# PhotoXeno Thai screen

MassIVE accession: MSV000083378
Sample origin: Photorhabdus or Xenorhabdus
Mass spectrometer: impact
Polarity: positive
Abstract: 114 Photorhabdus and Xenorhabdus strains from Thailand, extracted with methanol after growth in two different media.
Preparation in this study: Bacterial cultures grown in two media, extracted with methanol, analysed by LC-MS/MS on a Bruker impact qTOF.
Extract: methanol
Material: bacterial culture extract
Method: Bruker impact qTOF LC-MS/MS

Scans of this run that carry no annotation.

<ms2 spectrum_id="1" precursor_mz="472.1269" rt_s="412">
<mz_array>105.032 159.044 188.070 215.107 216.112 232.133 233.117 308.081 412.136 472.125</mz_array>
<intensity_array>0.095 0.439 0.202 1.000 0.084 0.422 0.255 0.214 0.276 0.086</intensity_array>
</ms2>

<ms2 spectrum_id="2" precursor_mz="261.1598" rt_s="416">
<mz_array>103.052 115.051 120.080 128.060 135.092 156.081 183.091 203.001 229.098 259.146</mz_array>
<intensity_array>0.521 0.381 1.000 0.454 0.351 0.402 0.448 0.392 0.639 0.366</intensity_array>
</ms2>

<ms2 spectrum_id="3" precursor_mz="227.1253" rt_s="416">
<mz_array>113.962 114.035 116.048 121.062 128.938 144.043 153.069 181.097 190.031 202.079</mz_array>
<intensity_array>0.320 0.268 1.000 0.263 0.294 0.969 0.428 0.500 0.325 0.268</intensity_array>
</ms2>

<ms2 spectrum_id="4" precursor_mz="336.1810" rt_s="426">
<mz_array>97.990 127.017 138.014 155.042 169.029 187.039 225.147 250.178 293.154 322.162</mz_array>
<intensity_array>0.089 0.159 0.092 1.000 0.292 0.147 0.094 0.140 0.141 0.536</intensity_array>
</ms2>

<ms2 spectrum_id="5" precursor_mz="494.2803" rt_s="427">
<mz_array>133.060 149.132 169.029 187.038 215.107 228.064 229.154 240.064 299.105 327.668</mz_array>
<intensity_array>1.000 0.220 0.552 0.307 0.173 0.250 0.173 0.362 0.165 0.211</intensity_array>
</ms2>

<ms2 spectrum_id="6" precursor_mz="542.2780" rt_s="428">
<mz_array>116.070 136.075 155.081 183.149 213.087 284.161 337.221 437.210 485.737 528.282</mz_array>
<intensity_array>1.000 0.515 0.206 0.416 0.173 0.198 0.249 0.191 0.169 0.214</intensity_array>
</ms2>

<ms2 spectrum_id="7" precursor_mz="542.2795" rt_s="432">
<mz_array>116.069 120.054 136.074 155.080 183.148 213.088 229.155 261.133 263.136 337.224</mz_array>
<intensity_array>1.000 0.115 0.168 0.235 0.317 0.252 0.320 0.151 0.141 0.124</intensity_array>
</ms2>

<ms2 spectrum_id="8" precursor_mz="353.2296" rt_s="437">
<mz_array>105.069 107.084 116.069 120.080 176.115 213.991 220.103 220.132 265.058 353.230</mz_array>
<intensity_array>0.134 0.085 0.115 0.111 0.085 0.093 0.138 0.130 0.080 1.000</intensity_array>
</ms2>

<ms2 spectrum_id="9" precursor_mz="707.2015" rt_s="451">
<mz_array>179.048 211.021 220.097 265.030 324.160 325.164 340.062 356.130 357.137 439.290</mz_array>
<intensity_array>0.043 0.061 0.085 0.078 1.000 0.225 0.058 0.260 0.046 0.044</intensity_array>
</ms2>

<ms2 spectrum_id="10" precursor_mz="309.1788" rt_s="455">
<mz_array>105.070 129.068 130.999 155.042 250.073 273.134 292.152 293.130 294.172 309.179</mz_array>
<intensity_array>0.088 0.094 0.121 1.000 0.234 0.109 0.130 0.194 0.092 0.290</intensity_array>
</ms2>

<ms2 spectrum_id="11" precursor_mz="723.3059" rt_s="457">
<mz_array>229.154 250.143 390.154 408.164 431.178 449.190 449.313 450.197 548.260 723.304</mz_array>
<intensity_array>0.263 0.295 0.360 0.446 0.320 1.000 0.288 0.273 0.673 0.903</intensity_array>
</ms2>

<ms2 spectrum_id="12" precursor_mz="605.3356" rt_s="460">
<mz_array>132.101 184.169 289.139 307.151 308.152 340.151 386.156 404.167 524.296 588.314</mz_array>
<intensity_array>0.273 0.153 0.149 1.000 0.117 0.553 0.171 0.165 0.109 0.107</intensity_array>
</ms2>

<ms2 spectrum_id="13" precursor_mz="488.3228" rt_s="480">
<mz_array>106.063 118.062 135.091 136.094 185.165 211.143 213.159 248.175 276.172 281.223</mz_array>
<intensity_array>0.061 0.099 1.000 0.069 0.169 0.078 0.158 0.151 0.059 0.065</intensity_array>
</ms2>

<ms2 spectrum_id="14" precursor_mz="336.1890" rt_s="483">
<mz_array>106.064 107.068 130.106 131.007 146.061 190.032 234.152 255.134 298.074 329.186</mz_array>
<intensity_array>1.000 0.062 0.070 0.064 0.092 0.062 0.106 0.064 0.065 0.104</intensity_array>
</ms2>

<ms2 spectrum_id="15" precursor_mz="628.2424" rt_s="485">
<mz_array>291.099 465.183 466.179 494.159 495.162 511.185 512.190 611.221 624.390 628.244</mz_array>
<intensity_array>0.220 0.516 0.176 1.000 0.361 0.683 0.240 0.248 0.161 0.217</intensity_array>
</ms2>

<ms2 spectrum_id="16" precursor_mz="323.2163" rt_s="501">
<mz_array>149.131 153.021 167.038 181.054 185.049 199.064 199.102 223.101 241.111 259.121</mz_array>
<intensity_array>0.300 0.241 0.673 0.279 0.518 0.338 0.320 0.828 1.000 0.633</intensity_array>
</ms2>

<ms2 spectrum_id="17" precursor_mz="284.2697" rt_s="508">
<mz_array>105.033 190.077 191.085 192.093 193.095 202.078 203.085 214.215 220.088 221.092</mz_array>
<intensity_array>0.133 0.172 0.615 0.875 0.148 0.172 0.348 0.140 1.000 0.236</intensity_array>
</ms2>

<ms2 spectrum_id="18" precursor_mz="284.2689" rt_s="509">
<mz_array>191.085 192.092 193.096 202.078 203.084 204.092 205.100 220.089 221.092 270.052</mz_array>
<intensity_array>0.826 1.000 0.231 0.258 0.267 0.202 0.181 0.929 0.120 0.178</intensity_array>
</ms2>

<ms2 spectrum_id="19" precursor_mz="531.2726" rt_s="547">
<mz_array>110.058 119.085 120.088 122.080 128.069 133.064 170.082 188.093 263.127 437.194</mz_array>
<intensity_array>0.060 1.000 0.084 0.098 0.147 0.105 0.147 0.094 0.108 0.056</intensity_array>
</ms2>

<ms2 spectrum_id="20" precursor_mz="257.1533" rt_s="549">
<mz_array>105.069 107.047 107.085 129.068 133.064 135.043 135.080 141.070 167.084 213.089</mz_array>
<intensity_array>0.728 0.548 1.000 0.427 0.444 0.829 0.603 0.372 0.402 0.720</intensity_array>
</ms2>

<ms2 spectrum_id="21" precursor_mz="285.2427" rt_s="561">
<mz_array>96.079 105.069 130.999 131.046 191.086 192.092 193.097 204.088 220.086 221.092</mz_array>
<intensity_array>0.238 0.678 0.264 0.304 0.789 0.982 1.000 0.427 0.793 0.758</intensity_array>
</ms2>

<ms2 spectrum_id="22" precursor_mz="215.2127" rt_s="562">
<mz_array>98.058 103.021 117.058 138.130 138.965 191.084 203.081 212.145 213.065 215.212</mz_array>
<intensity_array>0.509 0.287 0.257 0.251 0.287 0.462 0.234 0.409 0.263 1.000</intensity_array>
</ms2>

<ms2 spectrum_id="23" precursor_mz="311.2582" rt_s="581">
<mz_array>123.116 177.051 237.124 248.154 257.066 283.699 297.686 298.181 298.685 306.689</mz_array>
<intensity_array>0.428 0.449 0.521 0.388 0.459 0.449 0.969 0.663 0.490 1.000</intensity_array>
</ms2>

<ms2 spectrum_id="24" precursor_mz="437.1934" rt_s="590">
<mz_array>95.085 109.099 123.115 243.232 268.262 299.258 300.260 303.121 435.177 437.192</mz_array>
<intensity_array>0.077 0.051 0.033 0.047 0.204 1.000 0.210 0.076 0.033 0.794</intensity_array>
</ms2>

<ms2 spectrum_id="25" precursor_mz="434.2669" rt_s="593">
<mz_array>98.982 119.085 123.040 125.070 148.983 181.056 229.043 239.991 320.075 432.204</mz_array>
<intensity_array>0.698 1.000 0.907 0.860 0.744 0.674 0.814 0.674 0.884 0.721</intensity_array>
</ms2>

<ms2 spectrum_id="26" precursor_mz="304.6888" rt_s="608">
<mz_array>105.069 245.140 274.187 281.130 287.696 288.194 295.682 296.699 297.199 304.687</mz_array>
<intensity_array>1.000 0.233 0.274 0.478 0.292 0.256 0.256 0.256 0.385 0.256</intensity_array>
</ms2>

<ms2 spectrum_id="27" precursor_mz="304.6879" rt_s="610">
<mz_array>95.083 105.069 122.094 130.998 154.083 236.131 251.081 285.136 287.693 295.684</mz_array>
<intensity_array>0.199 1.000 0.264 0.269 0.219 0.209 0.313 0.468 0.378 0.284</intensity_array>
</ms2>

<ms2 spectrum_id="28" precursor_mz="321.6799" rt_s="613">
<mz_array>197.105 230.134 239.142 248.146 253.128 282.173 295.681 304.688 305.190 313.697</mz_array>
<intensity_array>0.564 0.411 0.316 0.304 0.277 0.307 1.000 0.615 0.262 0.299</intensity_array>
</ms2>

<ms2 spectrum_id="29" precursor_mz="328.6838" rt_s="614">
<mz_array>120.081 187.081 196.085 205.091 303.671 312.675 313.178 314.686 321.681 322.184</mz_array>
<intensity_array>0.147 0.120 0.129 0.152 0.260 0.481 0.176 0.115 1.000 0.157</intensity_array>
</ms2>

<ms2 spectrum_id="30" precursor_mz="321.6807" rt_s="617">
<mz_array>273.168 291.181 295.681 296.180 304.687 305.187 312.677 313.691 314.193 321.678</mz_array>
<intensity_array>0.324 0.199 0.888 0.313 0.581 0.333 0.324 1.000 0.302 0.526</intensity_array>
</ms2>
